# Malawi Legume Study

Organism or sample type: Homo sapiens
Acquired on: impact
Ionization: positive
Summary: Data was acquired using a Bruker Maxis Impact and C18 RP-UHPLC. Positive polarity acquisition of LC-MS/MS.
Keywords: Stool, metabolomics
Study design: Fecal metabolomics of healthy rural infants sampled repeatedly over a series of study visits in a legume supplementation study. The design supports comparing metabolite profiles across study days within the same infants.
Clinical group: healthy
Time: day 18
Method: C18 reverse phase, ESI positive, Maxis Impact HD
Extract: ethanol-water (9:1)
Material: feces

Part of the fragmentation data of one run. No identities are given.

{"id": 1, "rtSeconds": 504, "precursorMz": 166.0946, "peak_list": [[107.0504,5],[122.0583,5],[123.0652,7],[123.0909,4],[124.0849,88],[125.0900,6],[166.0966,100]]}

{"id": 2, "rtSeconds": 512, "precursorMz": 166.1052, "peak_list": [[81.0412,8],[84.0475,8],[107.0575,9],[123.0909,9],[124.0871,100],[125.0707,11],[129.0690,9],[140.0470,6],[140.0762,10],[148.0904,9]]}

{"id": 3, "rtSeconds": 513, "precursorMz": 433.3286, "peak_list": [[96.9177,5],[120.0789,6],[145.0443,8],[151.0724,4],[158.9680,13],[159.1139,8],[161.0605,4],[184.8950,4],[192.1706,6],[203.0298,4],[208.9080,5],[226.9520,13],[227.1247,4],[247.2388,5],[252.8730,15],[260.1176,5],[295.2458,5],[318.8703,4],[320.8582,8],[320.8854,6],[331.2352,5],[331.2626,12],[333.2638,5],[346.2039,6],[349.0031,6],[353.1454,5],[371.7567,9],[388.8564,6],[431.1013,4],[431.1573,4],[431.2478,6],[431.3851,4],[433.3262,100]]}

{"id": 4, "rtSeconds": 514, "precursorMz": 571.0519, "peak_list": [[81.0322,15],[133.1005,8],[145.0964,8],[166.0903,8],[168.0401,8],[175.1404,9],[179.1819,11],[184.1160,9],[184.8887,9],[186.1230,13],[191.0689,8],[197.2000,9],[200.9471,11],[215.1448,10],[219.1553,9],[221.9362,8],[244.1118,10],[282.2819,9],[284.8140,11],[300.2837,8],[312.2986,8],[312.3486,10],[340.7723,7],[344.7673,8],[346.7865,9],[348.3859,10],[357.2441,8],[368.7973,8],[370.1260,13],[401.1084,8],[402.9840,7],[427.3796,9],[565.5505,10],[568.4072,12],[568.5594,9],[571.0544,100]]}

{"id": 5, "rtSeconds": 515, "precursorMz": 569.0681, "peak_list": [[87.0429,40],[115.1376,48],[117.0890,67],[131.0675,35],[140.9607,35],[175.1286,35],[189.0162,48],[206.1792,44],[226.9510,70],[234.1863,62],[283.2827,35],[284.8163,100],[298.3078,35],[309.3261,57],[310.2842,41],[343.7811,38],[353.7965,41],[400.7307,41],[425.3111,54],[429.2815,40],[430.9109,36],[452.3921,36],[478.4055,41],[503.3450,40],[522.9319,38],[562.4778,36],[563.3748,46],[566.5522,76],[566.6617,43],[567.3995,78],[567.4736,48]]}

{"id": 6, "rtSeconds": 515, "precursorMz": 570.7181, "peak_list": [[81.0329,5],[89.0592,4],[115.0738,4],[117.0979,6],[135.1195,4],[148.0101,3],[192.1243,4],[215.1578,3],[282.2845,5],[300.2887,4],[303.8227,4],[304.9590,4],[314.1913,4],[429.2714,4],[444.3998,4],[447.7094,5],[458.7908,4],[514.2076,5],[532.6046,4],[534.8781,4],[553.4694,4],[556.9661,4],[561.8710,5],[565.3960,4],[566.4567,3],[566.5596,4],[567.6423,4],[568.4489,6],[568.5643,21],[570.7233,100]]}

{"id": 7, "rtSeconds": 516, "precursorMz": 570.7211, "peak_list": [[81.0308,8],[117.0854,7],[120.9673,4],[128.9545,4],[157.1054,4],[164.0091,4],[170.9613,4],[171.0916,4],[171.1177,4],[175.1385,4],[186.1261,7],[204.1524,4],[219.0325,5],[227.9978,3],[252.2702,4],[273.1800,5],[300.2812,8],[301.3015,4],[313.2039,3],[317.2802,4],[369.3317,5],[459.2980,3],[471.1003,5],[517.3071,4],[529.0159,4],[565.3623,4],[566.8621,5],[567.1860,5],[567.5446,4],[568.5647,12],[570.7193,100]]}

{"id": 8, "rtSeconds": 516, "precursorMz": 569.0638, "peak_list": [[77.0377,50],[81.0256,58],[117.0901,81],[143.0858,56],[163.9091,83],[167.1007,56],[176.1313,58],[184.8925,58],[186.1214,69],[188.1076,73],[189.1661,67],[209.1315,50],[215.1489,54],[265.1583,52],[282.8089,67],[284.2990,65],[302.1644,56],[302.2075,50],[302.7132,100],[310.3120,69],[339.1734,69],[351.1553,56],[467.3102,48],[498.3931,54],[533.3886,69]]}

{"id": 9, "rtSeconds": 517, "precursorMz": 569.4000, "peak_list": [[81.0276,66],[104.0000,37],[117.0910,70],[162.9043,100],[184.8944,52],[226.9512,39],[233.1743,47],[241.1922,35],[245.1291,49],[267.1792,46],[282.2898,57],[283.2816,57],[291.2145,84],[300.3017,53],[310.3240,63],[312.2627,54],[522.7071,42],[531.3373,37],[554.4085,37],[565.6620,34],[565.7853,49],[566.4019,37],[567.3319,60],[569.4013,55]]}

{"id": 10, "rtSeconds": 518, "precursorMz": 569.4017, "peak_list": [[81.0301,100],[157.1001,34],[175.1351,51],[184.8890,43],[186.1257,57],[215.1507,25],[228.8215,32],[233.1736,57],[258.0044,26],[260.8460,29],[283.2637,28],[300.2896,58],[305.8694,25],[310.3107,27],[311.2946,26],[352.8091,44],[395.1928,27],[398.3575,26],[431.8981,38],[447.3049,26],[467.2815,35],[517.1647,27],[545.8846,33],[550.5239,27],[561.0880,27],[566.5660,26],[569.4096,34]]}

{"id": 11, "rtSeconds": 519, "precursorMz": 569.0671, "peak_list": [[117.0903,30],[123.1176,30],[135.0077,23],[156.0998,23],[175.1331,75],[201.1586,23],[215.1456,32],[252.8696,27],[266.2885,24],[273.1985,23],[282.2796,100],[283.2947,24],[284.8103,33],[300.2897,38],[310.3022,35],[311.3172,38],[313.2644,30],[324.3253,24],[371.2393,36],[409.2780,29],[429.2896,40],[456.2502,33],[530.8263,33],[531.5637,33],[546.6684,27],[552.4147,27],[563.3615,27],[565.5930,32],[566.5926,24]]}

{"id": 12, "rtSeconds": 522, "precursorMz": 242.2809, "peak_list": [[85.0963,64],[109.0998,82],[127.1455,57],[193.0071,93],[201.1215,89],[220.9125,100],[226.9066,82],[230.8633,71]]}

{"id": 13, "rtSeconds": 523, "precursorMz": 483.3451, "peak_list": [[80.9489,9],[148.1165,10],[162.8994,7],[173.0552,16],[174.0604,15],[184.8855,14],[185.1224,7],[192.1530,10],[237.1093,10],[242.8637,8],[249.1668,7],[253.2134,7],[276.8784,8],[280.3067,10],[284.2708,8],[285.8088,6],[295.9028,5],[304.0573,6],[310.3139,7],[333.2748,6],[338.9029,7],[365.1392,6],[382.3425,7],[413.9264,6],[420.3126,6],[441.3125,10],[464.3600,9],[464.4432,14],[466.3779,6],[480.5296,26],[481.2577,6],[481.5095,9],[483.3454,100]]}

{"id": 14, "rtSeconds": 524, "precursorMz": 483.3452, "peak_list": [[80.9457,3],[90.9763,2],[140.0721,3],[150.0645,2],[167.9721,3],[184.1200,4],[184.8892,8],[190.8974,2],[195.1209,2],[229.2304,3],[262.1094,3],[264.2699,3],[284.8274,3],[298.3604,4],[299.3480,3],[304.9782,3],[315.2911,2],[316.8412,3],[334.2821,5],[335.1836,4],[341.3128,2],[347.7304,2],[377.2411,4],[386.1341,3],[423.2059,4],[434.8930,2],[441.2902,2],[450.7472,4],[464.4366,2],[480.5293,12],[481.2565,3],[481.4031,8],[481.4533,3],[481.5124,3],[483.3411,100]]}

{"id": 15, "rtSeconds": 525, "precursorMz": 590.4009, "peak_list": [[81.0312,9],[117.0889,4],[122.0710,4],[138.0493,3],[157.1016,3],[175.1318,5],[181.9749,3],[186.1223,7],[215.1437,5],[227.1978,4],[228.8151,5],[248.1693,3],[264.2553,5],[284.8225,4],[310.3124,8],[331.2118,5],[335.1706,4],[447.3836,4],[505.3409,3],[550.9922,3],[551.0382,4],[576.5795,12],[585.6188,4],[587.5493,100],[588.3869,5],[588.5577,53],[588.8865,6],[590.4047,99]]}

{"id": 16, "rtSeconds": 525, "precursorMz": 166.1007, "peak_list": [[83.0592,8],[84.0421,10],[107.0596,12],[110.0102,7],[123.0785,27],[124.0845,100],[124.9027,9],[125.0404,17],[125.0659,12],[125.0860,20],[148.0888,9],[149.0809,10]]}

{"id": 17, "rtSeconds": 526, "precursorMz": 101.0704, "peak_list": [[100.0748,15],[100.1114,27],[101.0077,10],[101.0703,100]]}

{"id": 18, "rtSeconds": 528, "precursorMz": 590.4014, "peak_list": [[81.0297,5],[117.0906,6],[175.1346,2],[186.1219,3],[215.1436,2],[233.1743,3],[264.2715,2],[267.1786,3],[291.1954,2],[302.7169,2],[305.8719,3],[313.1964,2],[337.1013,2],[353.8043,2],[438.2799,2],[576.5765,3],[587.5465,91],[588.4078,2],[588.4290,3],[588.5522,63],[590.4016,100]]}

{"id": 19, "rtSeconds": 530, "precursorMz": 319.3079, "peak_list": [[82.9430,16],[122.0904,9],[123.0924,15],[184.8622,10],[184.8908,53],[186.8873,5],[207.1243,9],[212.1091,6],[233.1153,6],[252.8789,6],[261.1064,7],[299.1362,7],[304.2917,10],[317.1939,8],[319.3098,100]]}

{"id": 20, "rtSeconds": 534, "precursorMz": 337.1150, "peak_list": [[95.0849,56],[109.1022,75],[121.0977,69],[124.1133,91],[139.1151,81],[169.0401,100],[172.0964,50],[189.0043,69],[195.0163,72],[198.1855,88],[215.0378,66],[237.1257,75],[265.1397,56],[269.8697,100],[277.2623,72],[303.1520,50],[335.2215,75]]}

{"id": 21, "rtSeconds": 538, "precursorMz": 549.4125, "peak_list": [[80.9452,10],[139.0746,10],[145.0759,12],[209.0846,10],[216.9209,9],[218.8909,9],[219.0958,10],[220.9122,9],[226.9543,10],[237.9084,11],[239.1055,13],[239.1425,11],[239.9956,10],[263.2476,10],[284.8114,15],[286.9625,12],[291.1464,10],[298.3476,100],[302.8443,11],[318.8567,10],[337.8480,12],[350.8092,9],[352.7893,12],[359.2895,11],[410.1360,9],[435.5033,10],[498.4453,11],[500.0326,17],[505.6920,9],[506.8507,12],[542.7091,14],[546.4596,9],[546.4942,12],[547.2815,12],[547.4363,10],[549.4131,95]]}

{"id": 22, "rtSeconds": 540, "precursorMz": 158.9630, "peak_list": [[90.9764,100],[117.9642,8],[133.9888,12]]}

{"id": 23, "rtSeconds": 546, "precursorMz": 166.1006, "peak_list": [[83.0599,7],[84.0436,13],[96.0799,6],[97.0629,6],[109.0793,5],[124.0869,100],[125.0731,12],[139.0854,7],[147.0937,6],[148.0885,10],[166.0991,97]]}

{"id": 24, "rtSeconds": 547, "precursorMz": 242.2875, "peak_list": [[85.1007,100],[90.9749,60],[105.8732,62],[175.1100,72],[176.0293,52],[201.1113,85],[228.0978,68]]}

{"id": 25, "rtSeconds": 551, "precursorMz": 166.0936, "peak_list": [[83.0596,4],[84.0464,4],[107.0581,5],[123.0854,4],[124.0866,100],[125.0790,3],[125.1066,5],[147.0454,5],[147.8363,5],[148.0827,5]]}

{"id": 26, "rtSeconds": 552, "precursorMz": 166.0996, "peak_list": [[84.0457,6],[95.0321,4],[107.0582,3],[108.0811,5],[123.0837,4],[124.0509,4],[124.0875,59],[125.0792,14],[126.1057,4],[142.1004,5],[148.0864,3],[149.0728,3],[150.0687,6],[166.0973,100]]}

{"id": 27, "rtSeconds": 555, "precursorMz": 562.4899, "peak_list": [[80.9472,8],[81.0685,10],[87.0485,10],[90.9769,14],[109.0646,7],[125.1221,8],[158.9613,23],[167.1774,8],[184.8836,8],[201.9583,6],[226.9526,33],[227.9452,8],[229.0071,7],[231.1955,7],[246.8385,7],[256.9148,7],[265.9561,10],[282.2807,36],[283.2784,7],[295.8969,15],[310.3159,28],[311.3084,19],[324.9672,7],[333.2723,10],[343.0147,6],[379.1803,8],[394.9880,7],[515.3152,7],[559.1783,7],[559.3126,10],[559.3788,14],[559.4934,60],[560.3940,25],[560.4957,21],[560.5219,17],[562.4905,100]]}

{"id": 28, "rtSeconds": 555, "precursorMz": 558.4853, "peak_list": [[81.0645,10],[139.0764,12],[151.0738,14],[155.9400,10],[158.9642,31],[177.1162,11],[184.9910,14],[200.9487,11],[223.0561,12],[226.9551,12],[266.2812,12],[268.2650,16],[270.2811,23],[272.2507,10],[284.2981,29],[284.8122,14],[284.9595,10],[299.2556,14],[307.2497,12],[311.2997,10],[333.2751,12],[352.8054,20],[388.8958,11],[414.9943,11],[425.1169,10],[445.0948,10],[449.0515,10],[515.8381,13],[528.6819,12],[538.5240,73],[539.5259,30],[552.9016,12],[555.3699,17],[556.4570,12],[556.5349,74],[558.4910,100]]}

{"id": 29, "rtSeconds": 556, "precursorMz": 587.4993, "peak_list": [[90.9781,5],[117.0854,4],[123.0826,4],[132.0925,4],[137.1325,3],[139.0373,5],[162.0103,4],[184.8903,4],[193.1421,6],[208.8858,3],[231.2097,5],[298.8296,3],[303.2436,5],[306.2400,4],[309.1728,5],[311.2941,18],[312.2935,4],[333.2803,5],[339.2744,4],[351.8330,6],[352.8097,5],[352.8958,3],[360.9673,3],[387.3712,5],[417.2584,3],[419.9956,3],[452.9613,4],[518.4014,4],[541.5173,3],[546.9703,4],[583.2674,3],[585.3165,4],[585.4041,8],[585.4835,85],[585.8716,6],[587.5080,100]]}

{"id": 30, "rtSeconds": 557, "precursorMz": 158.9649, "peak_list": [[90.9757,100],[91.9829,6],[100.1091,7],[108.9858,6],[117.9563,12],[135.9912,5]]}

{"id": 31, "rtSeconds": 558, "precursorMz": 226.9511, "peak_list": [[90.9757,100],[117.9769,5],[143.9581,4],[158.9635,56],[186.1020,9],[187.0008,10]]}

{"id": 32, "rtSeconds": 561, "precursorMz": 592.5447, "peak_list": [[80.9470,4],[97.0675,5],[97.1009,9],[127.1111,4],[135.1184,9],[139.1468,5],[149.1293,7],[177.1266,5],[185.1516,4],[190.0216,4],[190.8962,11],[200.9499,5],[221.2200,5],[230.9804,5],[237.1202,5],[247.2431,13],[265.2546,14],[266.2531,10],[284.8138,7],[293.1410,7],[311.2943,100],[312.2957,24],[320.8554,5],[345.1196,5],[353.8224,8],[480.7144,5],[495.2970,5],[546.9661,6],[573.5337,8],[589.4363,5],[589.5122,43],[590.0264,5],[590.0723,6],[590.3981,9],[590.5191,19],[590.7404,6]]}

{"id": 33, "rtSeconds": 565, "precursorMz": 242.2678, "peak_list": [[90.9744,100],[179.9771,37]]}

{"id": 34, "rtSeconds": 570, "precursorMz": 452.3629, "peak_list": [[79.0530,8],[80.9475,14],[91.9774,10],[123.0323,8],[149.0160,7],[149.0564,7],[184.8858,7],[185.9864,9],[191.0272,11],[195.9723,6],[205.0525,8],[216.9261,15],[221.1202,7],[224.1035,8],[226.9526,7],[227.9562,7],[247.1366,7],[249.2533,8],[291.1519,11],[292.1805,7],[294.2101,7],[315.0992,10],[368.2082,8],[372.9641,8],[385.1617,7],[389.2576,8],[394.2991,8],[403.8766,7],[436.4203,13],[446.2452,6],[449.0039,7],[449.2083,8],[450.2503,6],[450.3078,10],[450.3891,12],[452.3602,100]]}

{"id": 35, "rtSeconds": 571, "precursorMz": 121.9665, "peak_list": [[98.9504,9],[121.9656,100]]}

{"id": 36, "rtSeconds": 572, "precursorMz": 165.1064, "peak_list": [[82.0258,6],[82.0633,6],[83.0580,13],[84.0469,6],[122.0854,7],[124.0630,12],[124.0839,100],[125.0644,7],[125.0820,12],[148.0858,18],[149.0632,7]]}

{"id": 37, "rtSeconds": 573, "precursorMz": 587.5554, "peak_list": [[107.9515,7],[145.0034,8],[170.0294,7],[184.8893,9],[193.1541,9],[197.9754,6],[199.1770,8],[204.9825,8],[207.1312,6],[208.0633,9],[248.8567,7],[255.0253,7],[269.9335,6],[291.9711,6],[311.2455,7],[311.3019,10],[317.2101,9],[333.2860,7],[352.8940,11],[416.8361,7],[418.2433,8],[419.0169,6],[544.5751,8],[553.8571,9],[582.1716,6],[583.8687,7],[584.0597,14],[584.4090,18],[584.4811,11],[584.6903,8],[584.7303,16],[584.8999,7],[585.0624,19],[585.3854,13],[585.4738,9],[587.5473,100]]}

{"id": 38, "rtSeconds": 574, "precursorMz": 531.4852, "peak_list": [[80.9474,1],[87.9748,2],[90.9765,4],[127.1518,2],[140.0368,2],[153.0895,1],[153.1238,2],[158.9652,3],[194.0446,1],[209.9674,2],[226.9504,32],[227.9495,2],[251.1349,1],[261.0618,1],[263.9525,1],[296.8707,2],[298.9743,2],[311.1678,1],[323.1487,2],[326.9572,1],[327.0344,1],[362.9179,2],[368.9433,1],[416.9355,1],[440.1949,1],[465.2123,2],[466.9731,1],[498.6923,1],[501.4933,1],[529.2277,3],[529.2861,2],[529.4637,2],[529.5220,2],[529.6117,2],[531.4871,100]]}

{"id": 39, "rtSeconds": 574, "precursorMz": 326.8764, "peak_list": [[90.9189,8],[90.9764,100],[104.0073,4],[126.9659,4],[133.0831,6],[137.0035,6],[145.0613,5],[148.0038,4],[155.9600,3],[158.9623,42],[190.0218,9],[190.8981,4],[210.0737,5],[216.9252,8],[237.1034,5],[239.9808,5],[251.9079,5],[258.0539,5],[259.0924,6],[261.8974,4],[263.8752,5],[286.9113,4],[287.8409,12],[287.9875,5],[300.3184,5],[302.9853,4],[309.1001,3],[325.1572,6],[325.2062,10]]}

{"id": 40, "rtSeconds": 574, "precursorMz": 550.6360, "peak_list": [[90.9792,1],[101.0732,2],[107.9693,1],[125.1053,1],[139.1082,1],[150.9356,1],[157.1149,1],[158.9507,1],[181.0890,1],[183.0586,1],[187.9803,1],[213.9785,1],[216.9254,1],[267.1352,1],[268.9726,2],[294.9426,1],[295.9026,1],[296.3293,2],[298.3487,9],[327.2303,2],[336.7780,1],[345.2148,1],[441.6565,1],[469.6948,1],[507.3416,1],[509.4004,1],[511.0183,1],[512.0796,1],[523.5956,1],[530.3461,1],[547.1696,1],[547.5173,1],[548.5319,1],[548.6096,2],[548.9514,1],[550.6287,100]]}
